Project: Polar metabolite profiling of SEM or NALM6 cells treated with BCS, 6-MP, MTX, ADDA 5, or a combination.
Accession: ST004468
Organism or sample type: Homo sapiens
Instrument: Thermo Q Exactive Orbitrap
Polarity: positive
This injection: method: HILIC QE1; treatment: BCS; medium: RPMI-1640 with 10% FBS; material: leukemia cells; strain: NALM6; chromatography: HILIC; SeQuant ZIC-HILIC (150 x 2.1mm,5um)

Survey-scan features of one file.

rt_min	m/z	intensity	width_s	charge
0.11	397.165	2.3e5	9	-
0.11	296.045	1.2e5	7	-
0.21	75.100	8.4e5	16	-
0.21	124.097	2.4e5	15	-
0.21	256.103	8.8e4	22	-
0.21	162.066	5.6e4	13	-
0.21	223.217	4.8e4	13	-
0.21	434.334	4.0e4	12	-
0.26	163.097	9.2e5	10	-
0.26	150.102	7.5e4	25	-
0.26	182.092	5.1e4	12	-
0.29	187.180	5.6e4	10	-
0.29	236.110	4.4e4	10	-
0.31	219.135	5.3e4	16	-
0.31	378.968	4.9e4	9	-
0.31	156.096	4.3e4	25	-
0.31	363.160	3.7e4	10	-
0.34	98.068	1.5e5	15	-
0.34	218.211	9.5e4	22	-
0.34	124.055	6.2e4	15	-
0.34	143.081	4.9e4	13	-
0.36	274.273	2.2e5	16	-
0.36	144.138	8.2e4	12	-
0.36	268.115	6.8e4	25	-
0.36	268.091	6.1e4	9	-
0.36	206.066	5.9e4	22	-
0.36	353.323	4.0e4	10	-
0.39	246.242	1.4e5	18	-
0.41	140.126	5.5e4	27	-
0.41	209.164	4.8e4	9	-
0.41	220.119	4.5e4	19	-
0.44	186.076	5.6e4	43	-
0.46	123.079	8.5e5	10	-
0.46	139.074	5.1e5	13	-
0.46	76.039	3.1e5	13	-
0.46	89.034	1.1e5	25	-
0.46	82.048	6.7e4	36	-
0.46	327.007	6.1e4	18	-
0.46	399.346	6.1e4	15	-
0.49	168.068	2.3e5	7	-
0.49	154.990	2.2e5	36	-
0.49	98.047	1.3e5	9	-
0.49	98.074	1.3e5	10	-
0.49	146.980	9.5e4	79	-
0.49	196.016	8.8e4	40	-
0.49	150.066	6.7e4	6	-
0.49	172.169	5.6e4	10	-
0.49	144.102	5.4e4	21	-
0.49	381.049	5.1e4	18	-
0.49	425.409	5.0e4	13	-
0.49	216.086	4.7e4	18	-
0.49	219.174	4.3e4	12	-
0.49	427.166	3.6e4	9	-
0.51	119.081	7.8e4	22	-
0.51	80.049	4.6e4	9	-
0.51	201.123	4.0e4	13	-
0.54	176.081	6.3e4	13	-
0.56	124.049	5.6e5	15	-
0.56	113.034	8.4e4	41	-
0.56	137.065	7.4e4	10	-
0.56	197.122	7.1e4	45	-
0.56	196.060	6.8e4	42	-
0.56	451.258	6.6e4	50	-
0.56	211.071	5.9e4	22	-
0.56	329.004	5.6e4	28	-
0.56	245.072	4.1e4	25	-
0.58	118.122	8.4e4	73	-
0.58	225.196	5.7e4	9	-
0.58	682.485	5.2e4	16	-
0.58	137.034	4.3e4	15	-
0.61	330.336	3.6e5	37	-
0.61	764.572	1.6e5	9	-
0.61	91.050	1.3e5	18	-
0.61	519.259	1.2e5	9	-
0.61	723.511	1.1e5	7	-
0.61	198.017	9.0e4	55	-
0.61	210.094	8.6e4	13	-
0.61	127.086	8.3e4	10	-
0.61	439.223	7.5e4	10	-
0.61	142.097	7.2e4	40	-
0.61	549.231	7.1e4	21	-
0.61	151.021	7.0e4	24	-
0.61	289.247	6.7e4	15	-
0.61	484.253	6.7e4	6	-
0.61	124.021	6.6e4	33	-
0.61	197.001	6.6e4	43	-
0.61	186.148	6.0e4	19	-
0.61	522.199	5.5e4	19	-
0.61	137.042	5.5e4	13	-
0.61	139.988	5.2e4	28	-
0.61	468.240	5.1e4	21	-
0.61	314.195	4.9e4	22	-
0.61	320.176	4.8e4	12	-
0.61	198.055	4.7e4	7	-
0.61	237.169	4.5e4	28	-
0.63	73.076	1.2e5	15	-
0.63	357.171	7.9e4	16	-
0.63	78.956	6.9e4	13	-
0.63	397.165	6.5e4	16	-
0.63	145.097	5.4e4	19	-
